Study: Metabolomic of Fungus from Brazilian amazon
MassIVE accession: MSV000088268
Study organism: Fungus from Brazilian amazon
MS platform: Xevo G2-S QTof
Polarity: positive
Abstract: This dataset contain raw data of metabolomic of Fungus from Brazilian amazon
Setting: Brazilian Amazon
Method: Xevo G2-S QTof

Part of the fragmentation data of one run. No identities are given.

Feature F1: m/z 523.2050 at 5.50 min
237.0571 15;
373.1097 78;
374.1124 22;
416.1285 67;
417.1327 18;
428.1658 100;
429.1671 30;
430.1456 23;
445.1678 55;
446.1733 35

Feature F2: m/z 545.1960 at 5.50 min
107.0454 6;
107.0823 7;
121.0665 11;
177.0919 6;
329.6602 6;
428.1568 9;
430.1010 11;
485.1578 100;
486.1605 26;
487.1590 21

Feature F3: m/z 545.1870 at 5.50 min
327.1174 64;
335.1248 66;
485.1545 80;
505.0688 59;
528.1462 83;
529.1406 100;
530.3135 64

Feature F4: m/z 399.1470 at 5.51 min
245.0802 19;
251.0333 76;
263.0910 100;
264.0947 23;
283.0600 31;
297.0755 44;
311.1288 19;
339.1223 46;
354.0786 27;
399.1434 52

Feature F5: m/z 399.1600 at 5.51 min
102.0349 17;
107.0496 12;
119.0501 20;
223.0403 26;
251.0360 100;
252.0384 21;
255.0672 14;
282.0541 12;
283.0622 23;
297.0786 16

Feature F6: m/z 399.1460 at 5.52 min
119.0496 39;
167.0497 42;
171.0454 42;
185.0607 35;
195.0446 95;
197.0625 26;
213.0555 28;
223.0409 100;
225.0541 26;
251.0353 54

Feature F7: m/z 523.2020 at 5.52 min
445.1678 2;
463.1779 4;
464.1776 1;
505.1924 2;
506.1991 1;
523.2006 100

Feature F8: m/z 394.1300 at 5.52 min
334.1081 64;
335.1116 15;
348.0869 15;
348.1230 12;
359.1153 5;
376.1193 100;
377.1217 32;
378.1261 6

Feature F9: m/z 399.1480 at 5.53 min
102.0346 41;
139.0553 27;
171.0454 32;
185.0615 38;
195.0464 100;
197.0615 33;
212.0499 29;
213.0566 29;
223.0419 64;
251.0375 41

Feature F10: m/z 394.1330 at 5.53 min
376.1224 53;
377.1264 13;
378.1301 2;
394.1337 100

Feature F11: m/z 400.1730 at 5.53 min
121.0275 33;
245.0815 39;
251.0344 83;
252.0397 80;
263.0919 79;
264.0955 100;
297.0759 44;
298.0821 53;
340.1277 56;
382.1394 59

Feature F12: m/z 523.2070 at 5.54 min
195.0155 15;
331.0760 15;
373.1133 59;
414.1553 14;
416.1314 50;
417.1318 18;
428.1653 100;
430.1665 15;
445.1711 60;
446.1750 47

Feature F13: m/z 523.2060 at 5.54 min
107.0517 18;
109.0648 18;
121.0653 19;
206.0991 27;
373.1170 48;
374.1169 22;
416.1276 27;
417.1332 17;
428.1726 100;
429.1696 22

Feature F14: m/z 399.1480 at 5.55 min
102.0347 2;
111.0211 2;
193.0515 2;
208.1101 2;
263.0955 3;
339.1269 2;
381.1370 23;
382.1400 6;
383.1420 2;
399.1481 100

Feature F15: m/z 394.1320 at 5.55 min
194.0296 6;
306.1149 5;
334.1112 61;
335.1136 13;
348.0899 12;
348.1260 17;
376.1222 100;
377.1239 31;
378.1329 5;
394.1322 5

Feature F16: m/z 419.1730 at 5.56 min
151.0871 12;
152.0936 5;
193.1353 41;
194.1380 5;
291.1241 6;
317.1030 5;
401.1479 5;
401.1625 10;
405.1838 5;
419.1739 100

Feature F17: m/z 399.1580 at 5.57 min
105.0712 100;
115.0570 18;
133.0674 41;
161.0624 13;
193.0532 14;
193.0891 17;
208.1134 16;
251.0385 24;
285.0833 29;
295.0646 18

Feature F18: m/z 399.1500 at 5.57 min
107.0513 63;
121.0707 54;
169.0685 66;
185.0632 53;
193.0903 77;
197.0649 100;
209.0643 62;
223.0461 98;
237.0594 77;
251.0431 56

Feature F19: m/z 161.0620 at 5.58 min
102.0349 1;
105.0716 8;
115.0561 2;
133.0668 31;
134.0699 3;
143.0512 2;
161.0624 100

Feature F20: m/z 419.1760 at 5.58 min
105.0719 60;
133.0670 100;
134.0697 10;
151.0883 43;
161.0629 92;
193.1366 100;
194.1388 14;
379.1078 42;
380.1078 10;
381.0983 10

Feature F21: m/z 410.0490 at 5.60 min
105.0716 25;
213.9734 64;
214.9792 40;
231.9839 100;
232.9908 63;
249.9953 24;
374.0277 69;
377.0151 87;
395.0261 28;
410.0495 50

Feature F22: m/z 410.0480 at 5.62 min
132.0583 17;
200.9650 21;
213.9734 92;
214.9809 100;
216.9606 44;
218.9760 27;
231.9845 99;
232.9915 96;
233.9956 22;
234.9714 52

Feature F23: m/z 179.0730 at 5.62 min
133.0658 13;
151.0764 6;
161.0611 80;
162.0643 9;
179.0719 100

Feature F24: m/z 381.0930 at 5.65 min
202.0214 17;
203.0291 92;
220.0327 15;
221.0401 100;
222.0442 16;
333.0351 24;
334.0424 19;
335.0503 26;
344.0636 43;
345.0712 40

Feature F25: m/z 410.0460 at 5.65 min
105.0685 3;
133.0641 11;
231.9828 2;
366.0555 1;
374.0228 7;
375.0273 2;
377.0083 1;
392.0334 6;
395.0207 4;
410.0450 100

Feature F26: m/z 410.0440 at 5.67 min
213.9715 61;
214.9802 22;
231.9828 66;
232.9849 31;
232.9939 40;
249.9936 23;
374.0246 57;
377.0121 100;
395.0193 20;
410.0454 37

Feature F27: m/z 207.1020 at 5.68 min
125.9873 3;
129.0701 2;
147.0815 14;
153.0554 23;
154.0588 3;
175.0763 50;
176.0795 6;
177.0909 2;
207.1033 100

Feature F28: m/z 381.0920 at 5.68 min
105.0691 15;
202.0190 17;
203.0277 86;
221.0372 100;
239.0501 15;
333.0290 19;
334.0392 18;
335.0477 29;
344.0602 52;
345.0685 47

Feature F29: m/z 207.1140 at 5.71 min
102.0346 100;
105.0712 44;
110.0377 22;
117.0708 29;
119.0856 20;
125.0612 33;
128.0638 66;
129.0718 34;
132.0574 23;
160.0536 39

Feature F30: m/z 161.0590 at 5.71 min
105.0709 8;
133.0669 32;
134.0687 3;
143.0518 2;
161.0617 100

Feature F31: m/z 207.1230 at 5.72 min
103.0569 32;
104.0625 22;
105.0728 100;
125.0624 26;
128.0645 44;
129.0715 30;
132.0597 24;
133.0687 47;
160.0558 44;
193.0941 30

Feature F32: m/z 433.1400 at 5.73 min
105.0742 38;
161.0618 14;
194.0325 42;
195.0355 20;
207.1079 25;
208.1154 100;
227.0445 43;
250.0976 16;
251.1006 17;
433.1454 20

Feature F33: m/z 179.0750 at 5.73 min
102.0367 31;
103.0565 37;
105.0719 100;
110.0210 21;
111.0213 24;
112.0207 14;
115.0562 56;
118.0655 9;
125.9876 10;
133.0665 40

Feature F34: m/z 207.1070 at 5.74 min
125.9885 53;
128.9537 7;
143.9995 16;
147.0835 12;
153.0571 16;
167.0149 5;
175.0788 36;
176.0822 7;
177.0937 47;
207.1066 100

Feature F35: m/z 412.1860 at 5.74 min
144.0466 100;
194.0281 20;
207.1044 17;
235.1043 11;
295.0891 28;
352.1578 34;
352.1658 14;
353.1641 10;
397.1327 14;
398.1487 69

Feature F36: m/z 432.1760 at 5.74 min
121.0636 18;
136.0644 23;
137.0597 7;
166.0336 8;
193.0887 10;
194.0290 100;
195.0348 24;
199.0829 7;
208.1090 15;
250.0922 30

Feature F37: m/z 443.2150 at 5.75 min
111.0215 44;
273.0792 100;
283.0987 38;
285.0801 38;
287.0935 37;
299.0925 34;
325.1126 36;
339.1270 40;
341.1436 58;
343.1224 35

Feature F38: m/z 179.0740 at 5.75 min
113.9655 3;
133.0670 9;
139.9899 4;
141.9604 11;
151.0777 6;
161.0625 67;
162.0661 8;
179.0735 100

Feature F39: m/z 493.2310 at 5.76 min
137.0608 100;
207.1027 23;
287.0946 29;
311.1310 10;
313.1100 20;
315.1255 27;
337.1452 11;
343.1574 28;
369.1732 24;
493.2308 20

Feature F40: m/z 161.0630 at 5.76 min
101.0635 8;
115.0573 100;
117.0720 6;
119.0552 6;
119.8497 8;
131.0894 9;
133.0688 6;
136.0379 7;
137.0631 24;
151.0739 6

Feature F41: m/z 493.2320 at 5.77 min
121.0667 6;
137.0614 100;
138.0663 9;
175.0772 7;
207.1061 12;
221.1217 7;
255.0690 12;
286.0869 11;
287.0965 12;
313.1130 10

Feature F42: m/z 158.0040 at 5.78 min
105.0719 21;
106.0777 4;
106.9940 100;
117.0741 7;
119.0887 5;
125.0059 24;
129.0732 5;
133.0672 73;
158.0061 9

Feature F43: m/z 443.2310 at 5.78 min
102.0350 38;
110.0210 22;
111.0212 30;
121.0641 11;
136.0641 12;
179.0724 11;
411.1865 16;
425.2015 100;
426.2018 23;
427.2129 19

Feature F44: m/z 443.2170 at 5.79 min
191.0710 24;
273.0787 27;
341.1362 33;
353.1379 35;
369.1332 27;
370.1404 25;
371.1482 37;
411.1781 50;
425.1947 100;
426.2008 32

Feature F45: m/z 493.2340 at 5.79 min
134.0263 1;
137.0647 2;
207.1090 2;
315.1279 3;
343.1558 2;
369.1729 13;
370.1810 2;
461.2015 1;
476.2367 2;
493.2295 100

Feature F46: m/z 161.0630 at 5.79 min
103.0555 27;
105.0708 92;
107.0525 8;
109.0673 9;
115.0561 100;
116.0565 10;
133.0673 34;
143.0534 34;
143.9592 6;
161.0627 59

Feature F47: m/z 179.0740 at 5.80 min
102.0156 17;
102.0369 76;
103.0562 31;
105.0726 100;
107.0504 22;
110.0226 57;
111.0232 54;
112.0201 26;
115.0583 34;
133.0667 41

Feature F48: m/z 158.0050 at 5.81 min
105.0730 25;
106.9932 100;
119.0906 5;
120.0247 5;
125.0034 12;
133.0668 69;
134.0731 8;
142.0786 4;
143.0505 6;
158.0039 25

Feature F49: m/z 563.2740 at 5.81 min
107.0510 93;
137.0610 46;
370.1794 38;
383.1501 40;
413.1639 31;
438.2086 92;
439.2159 100;
440.2186 43;
457.2253 35;
545.2593 58

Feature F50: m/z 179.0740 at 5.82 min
102.0358 100;
110.0223 44;
111.0222 46;
111.0414 11;
115.0560 27;
118.0695 18;
120.0240 14;
121.0671 22;
125.9883 19;
133.0690 11

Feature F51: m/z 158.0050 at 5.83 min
102.0359 100;
105.0711 13;
106.9932 70;
111.0418 14;
116.9752 7;
125.0022 7;
133.0665 54;
134.0704 13;
143.0870 8;
158.0068 19

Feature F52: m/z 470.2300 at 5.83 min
107.0513 7;
121.0648 9;
167.1057 7;
167.1116 8;
185.1174 13;
194.0292 91;
195.0313 7;
250.0923 100;
251.0907 11;
327.1634 20

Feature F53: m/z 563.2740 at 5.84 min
107.0498 28;
137.0615 100;
177.0580 30;
191.0716 14;
231.1049 15;
267.1122 13;
281.0873 20;
297.0777 25;
312.1040 13;
319.1386 11

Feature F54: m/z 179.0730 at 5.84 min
102.0352 9;
110.0225 6;
111.0224 7;
113.9653 9;
133.0664 11;
139.9884 11;
141.9603 22;
161.0620 82;
162.0645 5;
179.0729 100

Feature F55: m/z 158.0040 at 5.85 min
103.0548 16;
105.0714 99;
115.0572 100;
128.0631 21;
131.0474 15;
131.0895 14;
133.0662 30;
142.0765 17;
143.0424 15;
143.0512 34

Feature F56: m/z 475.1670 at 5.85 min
191.0397 39;
191.0766 40;
283.0677 33;
297.0848 47;
311.0637 45;
313.0783 36;
328.0714 30;
329.0732 100;
341.0729 43;
379.1316 31

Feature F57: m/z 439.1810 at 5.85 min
263.1317 4;
383.1566 2;
385.0516 4;
394.0761 3;
395.1893 3;
398.0944 3;
421.1839 5;
423.2019 4;
423.3258 6;
439.1817 100

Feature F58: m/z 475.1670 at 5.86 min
102.0350 46;
315.0919 28;
329.0697 46;
341.0709 43;
365.1060 28;
369.1376 31;
397.1344 100;
415.1446 70;
457.1555 33;
475.1681 38

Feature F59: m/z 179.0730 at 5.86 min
103.0543 17;
105.0712 100;
112.9727 10;
115.0550 46;
133.0638 26;
133.0708 19;
137.0487 11;
148.1777 33;
151.0556 15;
152.0616 17

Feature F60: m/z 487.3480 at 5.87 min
107.0531 24;
109.1040 27;
119.0865 35;
121.1036 53;
127.1131 33;
139.1132 53;
145.1043 23;
157.1229 100;
159.1172 28;
397.1048 24

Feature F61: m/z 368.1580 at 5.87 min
164.1083 1;
222.0290 3;
278.0869 3;
296.1010 7;
297.1009 1;
335.1548 1;
351.1705 1;
351.2298 1;
353.1456 1;
368.1605 100

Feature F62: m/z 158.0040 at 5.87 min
103.0527 14;
103.0610 12;
105.0717 62;
106.9933 40;
115.0560 100;
117.0717 13;
133.0703 16;
138.0399 13;
143.0511 21;
144.0577 12

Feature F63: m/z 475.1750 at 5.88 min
102.0360 58;
110.0228 61;
111.0229 65;
191.0380 100;
191.0753 85;
235.1384 56;
311.0627 54;
313.0782 100;
329.0732 51;
341.0751 62

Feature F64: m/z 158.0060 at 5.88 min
105.0725 16;
106.9941 100;
116.9801 8;
117.0698 5;
118.0746 4;
125.0028 18;
125.0302 4;
130.0130 12;
133.0675 43;
158.0061 30

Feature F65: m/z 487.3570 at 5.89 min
106.9949 19;
157.1267 100;
158.1297 19;
221.1245 10;
341.2598 11;
366.1736 9;
423.3342 18;
441.3474 47;
442.3472 34;
469.3416 19

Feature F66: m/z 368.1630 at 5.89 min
137.0681 11;
177.0959 15;
194.0336 43;
207.0065 10;
211.0545 12;
222.0282 100;
223.0339 20;
288.9863 10;
296.1022 12;
298.0919 15

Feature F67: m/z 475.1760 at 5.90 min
102.0351 100;
110.0219 64;
111.0216 64;
161.0632 55;
163.0418 79;
191.0383 92;
191.0726 88;
283.0655 70;
311.0605 61;
313.0733 61

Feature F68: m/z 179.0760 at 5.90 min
113.9657 10;
133.0674 10;
139.9913 8;
141.9615 26;
141.9872 4;
159.9732 3;
161.0637 68;
162.0673 5;
179.0744 100

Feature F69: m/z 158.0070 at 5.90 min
103.0558 25;
105.0730 84;
113.9633 16;
115.0575 100;
117.0714 16;
125.0023 14;
131.0524 15;
133.0677 39;
142.0798 24;
143.0552 26

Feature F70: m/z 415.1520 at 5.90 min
121.0662 43;
123.0959 69;
147.0840 55;
151.0897 100;
175.0789 75;
191.0746 60;
201.0571 39;
207.1065 40;
255.0710 38;
285.0815 37

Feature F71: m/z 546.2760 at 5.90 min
107.0881 15;
121.0685 23;
294.0864 17;
304.1524 31;
319.0945 16;
320.0980 20;
362.1470 100;
363.1526 30;
380.1611 39;
438.1589 26

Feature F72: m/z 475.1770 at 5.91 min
102.0365 3;
110.0229 3;
111.0230 3;
207.1099 2;
397.1414 8;
398.1418 2;
415.1520 17;
416.1552 5;
417.1584 2;
475.1757 100

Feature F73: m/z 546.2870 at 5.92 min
121.0675 18;
304.1497 24;
322.1638 19;
362.1469 51;
363.1501 26;
380.1567 50;
411.1531 15;
454.1852 23;
510.2502 100;
511.2535 55

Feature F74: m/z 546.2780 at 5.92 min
121.0668 18;
175.0786 14;
177.0573 23;
223.0635 18;
308.0968 21;
347.1206 15;
362.1435 100;
363.1480 35;
380.1559 55;
381.1588 16

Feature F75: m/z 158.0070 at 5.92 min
105.0716 11;
106.9939 100;
114.9751 7;
116.9803 10;
117.9629 7;
125.0063 10;
131.0895 5;
133.0665 54;
138.0377 8;
158.0055 13

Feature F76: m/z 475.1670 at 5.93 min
102.0365 70;
110.0215 36;
111.0214 41;
112.0211 23;
120.0252 22;
341.0724 20;
369.1386 37;
397.1356 100;
398.1364 32;
415.1488 27

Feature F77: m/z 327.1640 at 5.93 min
107.0508 49;
121.0667 45;
147.0828 38;
160.0548 18;
162.0343 17;
165.0216 28;
175.0782 58;
177.0574 100;
183.0838 17;
239.0745 41

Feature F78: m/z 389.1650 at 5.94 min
271.1016 11;
315.0932 9;
325.1494 6;
343.1594 5;
353.1455 19;
354.1489 6;
371.1558 100;
372.1592 22;
389.1664 28

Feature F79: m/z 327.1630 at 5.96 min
102.0339 18;
107.0490 45;
121.0646 38;
129.0695 14;
147.0803 29;
162.0311 16;
175.0753 43;
177.0545 100;
207.1013 13;
239.0707 36

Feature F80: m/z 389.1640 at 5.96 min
121.0290 90;
153.0679 30;
165.0692 40;
183.0814 24;
201.0171 36;
214.0264 100;
215.0300 26;
227.0343 35;
229.0527 36;
258.0169 44

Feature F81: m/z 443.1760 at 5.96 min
177.0533 2;
217.0864 2;
231.1031 7;
269.0818 6;
325.1453 23;
326.1507 12;
327.1579 8;
386.1760 2;
428.1532 5;
443.1721 100

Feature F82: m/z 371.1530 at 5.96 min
107.0484 22;
229.0482 100;
239.0431 22;
239.0701 32;
257.0827 21;
258.0589 20;
269.0777 20;
271.0960 79;
325.1406 97;
353.1363 26

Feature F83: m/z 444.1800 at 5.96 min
177.0546 88;
209.0385 46;
239.0704 48;
254.0596 54;
269.0798 76;
270.0851 100;
283.1101 55;
312.0689 64;
365.1911 57;
368.1310 40

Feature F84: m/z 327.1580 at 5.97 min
102.0341 65;
107.0498 99;
110.0207 31;
121.0661 100;
129.0699 31;
131.0495 32;
160.0522 44;
162.0320 90;
165.0690 37;
177.0556 54

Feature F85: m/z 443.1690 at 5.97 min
231.1030 6;
269.0817 6;
295.1342 4;
325.1449 21;
326.1531 11;
327.1606 29;
328.1649 6;
345.1724 4;
413.1629 6;
443.1731 100

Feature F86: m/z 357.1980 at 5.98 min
193.0434 19;
275.1227 52;
276.1261 10;
277.1185 5;
357.2007 100

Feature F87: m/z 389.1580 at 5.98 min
121.0267 100;
122.0328 33;
211.0714 27;
229.0460 95;
239.0714 27;
271.0948 35;
273.0386 32;
315.0438 29;
315.0576 27;
335.0759 57

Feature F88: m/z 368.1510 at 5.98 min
148.0191 20;
151.0066 22;
166.0298 54;
179.0021 18;
183.0523 17;
194.0252 76;
206.9958 35;
211.0480 22;
222.0190 100;
223.0229 21

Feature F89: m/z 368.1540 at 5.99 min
101.0604 2;
102.0350 2;
110.0202 2;
111.0217 1;
222.0245 3;
223.0264 1;
296.0984 5;
297.0992 1;
353.1380 1;
368.1557 100

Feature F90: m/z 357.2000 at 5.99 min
193.0436 23;
194.0472 3;
275.1224 53;
276.1235 8;
277.1208 3;
357.2004 100

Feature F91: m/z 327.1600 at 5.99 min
107.0485 42;
107.0531 15;
121.0651 42;
129.0686 17;
147.0812 20;
175.0768 39;
177.0561 100;
207.1031 15;
239.0725 27;
256.0439 25

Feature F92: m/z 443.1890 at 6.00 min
105.0687 19;
107.0470 56;
121.0631 39;
177.0524 63;
183.0798 25;
226.0597 17;
239.0664 27;
254.0543 100;
255.0570 26;
269.0773 18

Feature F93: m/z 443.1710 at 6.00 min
269.0816 5;
295.1326 10;
325.1432 10;
327.1582 55;
328.1618 7;
345.1690 11;
351.1427 8;
413.1579 15;
427.1742 8;
443.1696 100

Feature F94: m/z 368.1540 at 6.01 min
101.0584 19;
102.0319 9;
222.0199 100;
223.0230 12;
224.0163 7;
268.0973 11;
278.0810 6;
296.0925 96;
297.0962 21;
298.0902 6

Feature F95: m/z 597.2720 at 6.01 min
149.0564 21;
161.0935 27;
179.0680 33;
189.0898 35;
221.1172 20;
298.0831 26;
299.0923 17;
327.1246 19;
341.1421 15;
345.1328 100

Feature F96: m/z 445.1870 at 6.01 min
177.0547 7;
207.1019 8;
251.1263 7;
295.1281 10;
327.1593 71;
328.1635 20;
345.1665 15;
413.1599 27;
431.1179 7;
445.1834 100

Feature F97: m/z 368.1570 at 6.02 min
102.0340 13;
111.0201 16;
166.0312 8;
194.0280 7;
222.0223 100;
223.0257 12;
224.0201 8;
268.0998 11;
278.0842 9;
296.0942 9

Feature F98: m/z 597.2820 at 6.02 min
174.0702 14;
179.0721 41;
189.0949 51;
219.1023 15;
285.0794 17;
287.0905 16;
297.0819 19;
299.0928 28;
345.1384 100;
346.1436 25

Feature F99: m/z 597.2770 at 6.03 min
596.3462 1;
597.1660 1;
597.1973 1;
597.2169 2;
597.2784 100;
597.3394 1;
597.3726 2;
597.4008 1;
597.7018 1

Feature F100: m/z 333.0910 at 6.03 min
107.1382 7;
161.0979 6;
211.0491 7;
231.0932 9;
241.0784 7;
259.0881 89;
260.0909 19;
287.0838 100;
288.0847 18;
305.0965 7

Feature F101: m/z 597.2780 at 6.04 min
102.0352 100;
110.0219 76;
111.0219 54;
111.0398 21;
121.0668 18;
149.0614 42;
179.0736 35;
189.0914 19;
299.0959 23;
345.1373 71

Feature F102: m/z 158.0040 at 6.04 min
105.0709 14;
106.9936 100;
117.9390 6;
117.9648 5;
124.9992 7;
125.0045 25;
130.0110 6;
133.0662 28;
143.0509 6;
158.0047 24

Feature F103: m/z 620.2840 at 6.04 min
106.9931 2;
121.0648 2;
253.1571 1;
371.1522 1;
433.1676 1;
557.2026 1;
562.1600 1;
578.2637 1;
602.2391 1;
620.2856 100

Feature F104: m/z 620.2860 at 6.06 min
102.0326 100;
110.0190 20;
111.0192 43;
111.0241 20;
111.0361 13;
112.0200 21;
120.0248 20;
605.2281 15

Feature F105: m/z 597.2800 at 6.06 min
107.0488 15;
121.0643 22;
141.8363 18;
221.1209 38;
345.1328 100;
345.1434 31;
346.1355 21;
371.1583 17;
562.2529 17;
597.2717 66

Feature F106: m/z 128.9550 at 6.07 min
102.0178 17;
105.0705 14;
111.0243 13;
111.9901 14;
112.0201 22;
113.9645 100;
114.9692 20;
117.9643 17;
120.0228 25;
120.0277 50

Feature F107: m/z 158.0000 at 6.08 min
102.0125 10;
102.0342 100;
105.0700 23;
106.9912 20;
110.0205 81;
111.0190 57;
112.0185 18;
115.0522 26;
120.0250 22;
133.0638 13

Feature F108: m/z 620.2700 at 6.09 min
121.0616 4;
123.1157 3;
187.0200 3;
314.1740 3;
433.1543 5;
532.6631 3;
546.2390 20;
547.2427 4;
592.2432 7;
620.2733 100

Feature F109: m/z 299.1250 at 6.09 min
117.0698 7;
229.0221 6;
239.1073 100;
240.1068 9;
257.1188 11;
259.0635 9;
259.1060 6;
281.1727 7;
281.2173 9;
284.1284 5

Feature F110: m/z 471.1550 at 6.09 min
160.0785 47;
194.0271 25;
276.0710 30;
294.0817 100;
312.0898 31;
397.0882 70;
413.2049 37;
453.1474 46;
454.1518 27;
471.1570 43

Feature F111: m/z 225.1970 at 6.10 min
102.0186 17;
102.0336 100;
107.0812 26;
110.0199 64;
111.0187 67;
111.0396 27;
112.0162 33;
120.0239 24;
121.0653 68;
158.0040 17

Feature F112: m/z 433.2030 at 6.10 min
121.0632 31;
240.0993 7;
279.2293 33;
295.1309 13;
313.1400 100;
314.1371 9;
314.1454 14;
415.1863 8;
417.2252 26;
419.2409 6

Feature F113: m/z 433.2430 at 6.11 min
121.0627 50;
122.0669 7;
193.0836 13;
208.1080 7;
279.2292 22;
295.1294 100;
296.1331 19;
313.1400 61;
314.1435 7;
320.0873 7

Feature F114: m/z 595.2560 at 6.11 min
121.0648 21;
316.2808 18;
343.1147 100;
344.1197 28;
360.3126 21;
369.1329 22;
414.1360 17;
559.2278 25;
577.2368 19;
580.4365 44

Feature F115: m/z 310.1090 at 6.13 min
194.0284 100;
195.0310 12;
196.0245 5;
250.0912 46;
251.0937 8;
310.1131 91

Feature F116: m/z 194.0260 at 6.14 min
109.0122 21;
136.0226 14;
139.0212 14;
148.0219 34;
151.0095 59;
164.0181 14;
166.0327 44;
179.0051 100;
180.0069 13;
194.0283 33

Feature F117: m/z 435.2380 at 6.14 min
171.1036 2;
279.2335 15;
280.2321 3;
297.2447 4;
395.1682 3;
417.2191 2;
417.2364 4;
418.2373 3;
418.2678 2;
435.2430 100

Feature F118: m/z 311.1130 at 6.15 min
148.0206 11;
151.0071 12;
166.0305 54;
167.0330 26;
177.0209 9;
179.0019 18;
194.0247 100;
195.0281 86;
196.0219 33;
251.0902 12
